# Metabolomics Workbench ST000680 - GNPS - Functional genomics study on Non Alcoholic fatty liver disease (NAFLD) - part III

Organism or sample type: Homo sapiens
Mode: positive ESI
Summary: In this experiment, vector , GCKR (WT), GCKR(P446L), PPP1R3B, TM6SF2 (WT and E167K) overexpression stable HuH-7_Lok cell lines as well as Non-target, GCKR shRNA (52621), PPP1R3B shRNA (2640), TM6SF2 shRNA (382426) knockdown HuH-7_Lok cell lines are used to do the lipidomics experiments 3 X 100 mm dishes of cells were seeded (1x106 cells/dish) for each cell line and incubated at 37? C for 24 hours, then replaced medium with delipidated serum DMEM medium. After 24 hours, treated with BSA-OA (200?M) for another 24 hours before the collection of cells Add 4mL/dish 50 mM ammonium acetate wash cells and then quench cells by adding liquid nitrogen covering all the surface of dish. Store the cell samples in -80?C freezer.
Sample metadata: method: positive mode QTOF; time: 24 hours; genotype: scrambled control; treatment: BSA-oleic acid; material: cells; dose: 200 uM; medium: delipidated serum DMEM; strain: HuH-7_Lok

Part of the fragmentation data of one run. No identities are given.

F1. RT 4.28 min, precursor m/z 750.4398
over 25%: m/z 750.4455
up to 25%: m/z 132.1458, 184.0734, 185.0749, 186.0684, 314.1134, 343.1551, 360.1823, 370.1711, 413.2629, 532.2678, 532.2982, 567.4341, 677.4946, 691.4272, 732.5417, 733.4691, 748.1418, 748.1978

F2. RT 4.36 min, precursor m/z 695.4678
over 25%: m/z 219.1736, 580.5251
up to 25%: m/z 59.0620, 184.0690, 203.1430, 305.1261, 417.3288, 580.5547, 583.2383, 622.4163, 633.2131

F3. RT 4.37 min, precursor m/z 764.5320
over 25%: m/z 764.5378
up to 25%: m/z 138.0938, 184.0727, 579.5339, 623.4890, 634.4319, 730.5318, 746.5234, 746.5552, 762.0820

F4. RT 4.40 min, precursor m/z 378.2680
over 25%: m/z 100.1140, 255.9817, 257.9691
up to 25%: m/z 55.0573, 83.0845, 218.0526, 297.0156, 343.0712, 361.2139

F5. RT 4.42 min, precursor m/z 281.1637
over 25%: m/z 149.0230, 150.0259, 151.0275, 281.1664
up to 25%: m/z 121.0280, 127.0885, 206.0923, 207.0912

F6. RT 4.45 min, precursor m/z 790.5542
over 25%: m/z 790.5490
up to 25%: m/z 184.0729, 313.2663, 400.3522, 400.3831, 605.5388, 605.5759, 608.3848, 631.4962, 649.5095, 688.4573, 756.5147, 756.5511, 756.5901, 772.5505, 773.4662, 773.5549

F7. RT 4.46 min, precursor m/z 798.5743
over 25%: m/z 391.2809, 780.5472
up to 25%: m/z 149.0233, 167.0326, 184.0733, 279.1555, 408.3122, 615.4835, 639.4924, 657.5130, 739.4761

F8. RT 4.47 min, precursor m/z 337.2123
over 25%: m/z 59.0631, 337.2146
up to 25%: m/z 254.1493, 279.0952

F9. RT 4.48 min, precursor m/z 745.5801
over 25%: m/z 391.2838, 745.5873
up to 25%: m/z 149.0240, 167.0335, 184.0729, 219.1773, 279.1542, 338.3321, 562.4672, 604.5443, 625.2192, 686.4435, 728.6260

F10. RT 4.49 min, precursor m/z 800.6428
over 25%: m/z 184.0725, 782.5686, 800.6473
up to 25%: m/z 149.0215, 391.2765, 392.2874, 393.2780, 615.4921, 617.4966, 623.4770, 641.5116, 659.4759, 659.5219, 764.5163

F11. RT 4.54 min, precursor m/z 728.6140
over 25%: m/z 391.2832
up to 25%: m/z 149.0228, 167.0327, 184.0724, 261.1460, 279.1573, 587.4621

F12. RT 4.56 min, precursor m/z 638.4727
over 25%: m/z 621.3086
up to 25%: m/z 301.1416, 321.0267, 377.0961

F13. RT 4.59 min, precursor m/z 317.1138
over 25%: m/z 317.1123
up to 25%: m/z 59.0636, 88.1193, 98.9764, 111.0465, 128.9521, 188.0983, 256.9677

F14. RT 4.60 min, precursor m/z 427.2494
over 25%: m/z 427.2498
up to 25%: m/z 88.1109, 162.9752, 164.9830, 179.0003, 180.9835, 194.9999, 217.1128, 219.0329, 247.0611, 261.0719, 263.0582, 280.9637, 329.1342, 344.9759, 383.1917, 409.3522, 409.3773

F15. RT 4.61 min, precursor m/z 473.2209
over 25%: m/z 417.1586, 473.2213
up to 25%: m/z 147.0203, 165.0308, 229.0027, 305.0341, 361.0959, 361.1912

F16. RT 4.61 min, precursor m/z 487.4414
over 25%: m/z 487.4408
up to 25%: m/z 59.0636, 97.0744, 209.0808, 247.0571, 301.1343, 427.2393

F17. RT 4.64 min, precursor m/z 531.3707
over 25%: m/z 531.3664
up to 25%: m/z 59.0640, 88.0757, 88.1140, 89.0726, 89.1127, 119.0822

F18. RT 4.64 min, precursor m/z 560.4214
over 25%: m/z 560.4255
up to 25%: m/z 88.1119, 133.0885, 413.2672

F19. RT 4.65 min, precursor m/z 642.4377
over 25%: m/z 625.3198, 625.4094, 642.4366
up to 25%: m/z 119.0863, 239.2417, 357.2534, 369.2281, 385.2892, 487.3340, 491.3288, 505.3564, 512.2005, 513.1828, 513.2232, 568.2592, 569.2437, 569.2771, 621.2969, 624.3230, 625.5098

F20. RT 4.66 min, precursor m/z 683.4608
over 25%: m/z 623.3105
up to 25%: m/z 510.1852, 511.1912, 567.2513, 621.3140, 622.3075, 624.4310

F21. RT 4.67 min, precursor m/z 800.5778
over 25%: m/z 782.5640, 800.5728
up to 25%: m/z 184.0727, 641.5095, 659.5323

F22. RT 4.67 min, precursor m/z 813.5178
over 25%: m/z 813.5201
up to 25%: m/z 184.0731, 185.0749, 192.1015, 203.1393, 219.1703, 248.1683, 312.2528, 313.2612, 377.1859, 386.2783, 387.2720, 539.2579, 539.2884, 595.2964, 595.3353, 595.3516, 595.3820, 628.5157, 628.5458, 643.2740, 643.2939, 754.4458, 757.4552, 777.5462, 778.4753, 778.5068, 795.5517, 796.4868, 796.5344

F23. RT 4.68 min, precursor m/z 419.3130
over 25%: m/z 149.0229, 419.3121
up to 25%: m/z 57.0728, 71.0872, 85.1027, 121.0296, 127.1487, 167.0346, 275.1638, 293.1749, 402.3549

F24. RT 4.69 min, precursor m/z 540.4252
over 25%: m/z 177.0928, 253.1104, 271.1482, 327.1785, 523.3947
up to 25%: m/z 133.0605, 149.0974, 191.1023, 191.1116, 209.0384, 209.1282, 225.0499, 227.1340, 235.0899, 327.1632, 397.2773, 397.2990, 397.3195, 505.4601, 523.4219, 523.4493

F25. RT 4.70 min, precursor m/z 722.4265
over 25%: m/z 621.3096, 722.4252
up to 25%: m/z 102.1282, 509.1833, 565.2479

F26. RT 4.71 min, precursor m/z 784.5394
over 25%: m/z 184.0722, 766.5361
up to 25%: m/z 595.4656, 599.5118, 601.4678, 621.3061, 625.5206, 643.5158, 643.5392, 724.2507, 767.4819

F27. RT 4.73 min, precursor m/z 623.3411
over 25%: m/z 510.1861, 511.1906, 567.2515
up to 25%: m/z 215.1411, 216.1478, 223.0501, 224.0530, 225.0579, 271.2048, 272.2072, 273.2126, 279.1142, 280.1169, 281.1189, 335.1790, 336.1808, 337.1819, 398.0643, 399.0658, 434.1548, 435.1620, 453.1242, 454.1246, 455.1244, 509.1829, 566.2459

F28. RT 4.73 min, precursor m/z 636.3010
over 25%: m/z 509.1822, 619.2656, 621.3009
up to 25%: m/z 184.0713, 495.4535, 621.2640, 621.3377

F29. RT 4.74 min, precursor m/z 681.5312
over 25%: m/z 509.1844, 565.2469, 621.3071
up to 25%: m/z 223.0520, 271.2057, 279.1149, 335.1773, 453.1226, 622.3101

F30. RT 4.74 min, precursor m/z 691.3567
over 25%: m/z 691.3582
up to 25%: m/z 71.0616, 184.0704, 301.1385, 413.2608, 418.2465, 509.1884

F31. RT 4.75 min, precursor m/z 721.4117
over 25%: m/z 184.0728, 721.4100
up to 25%: m/z 100.1126, 101.0732, 101.1082, 185.0760, 353.1101, 467.3596, 538.4583, 621.3096, 622.3002, 644.4649, 661.2701, 703.5707

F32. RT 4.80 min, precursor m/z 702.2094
over 25%: m/z 184.0728, 355.0687, 371.1013, 429.0889, 445.1174, 702.2115
up to 25%: m/z 207.0315, 223.0619, 266.9987, 281.0510, 297.0800, 315.0945, 341.0176, 463.1294, 503.1081, 519.1354, 643.2918, 644.2936, 667.1736, 685.1952

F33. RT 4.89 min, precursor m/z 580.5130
over 25%: m/z 301.1389, 302.1428, 580.5141
up to 25%: m/z 133.0843, 177.0901, 233.1502, 264.2581, 283.1734, 362.1789, 423.3169, 423.3279, 429.2931, 545.3622, 545.4152, 562.5018, 562.5332, 563.4958

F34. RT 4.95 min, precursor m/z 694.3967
over 25%: m/z 579.5277, 694.3964
up to 25%: m/z 74.0963, 184.0692, 302.1436, 414.2360, 414.2762, 416.2737

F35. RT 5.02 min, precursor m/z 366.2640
over 25%: m/z 88.1133, 366.2622
up to 25%: m/z 279.0913, 284.2964

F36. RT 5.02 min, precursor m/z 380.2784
over 25%: m/z 102.1287
up to 25%: m/z 60.0845, 149.0188, 251.0431, 279.1581, 298.3082, 363.3090, 380.2821

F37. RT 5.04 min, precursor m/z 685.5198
over 25%: m/z 644.2950, 685.5188
up to 25%: m/z 184.0630, 314.2746, 430.0835, 480.4364, 502.4392, 502.4579, 626.4362, 626.4745, 643.2970

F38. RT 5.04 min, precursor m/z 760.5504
over 25%: m/z 702.5037, 742.5363, 760.5600
up to 25%: m/z 184.0723, 575.4869, 601.5146, 619.4807, 619.5089, 758.1136

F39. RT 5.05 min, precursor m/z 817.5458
over 25%: m/z 688.3926, 744.4521, 817.5443
up to 25%: m/z 163.1097, 184.0708, 219.1733, 346.1754, 364.1856, 470.2272, 526.2874, 576.2675, 632.3347, 799.5644, 800.5181

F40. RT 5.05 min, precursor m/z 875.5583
over 25%: m/z 375.2885, 376.2864, 385.2691, 386.2816, 575.5070, 817.5511, 817.5854, 858.5471
up to 25%: m/z 184.0733, 375.3245, 413.2684, 576.5138, 598.4734, 598.5011, 604.5399, 666.4001, 774.5533, 799.5818, 815.4705, 817.6230, 840.5201, 840.5517, 857.5571, 858.5839
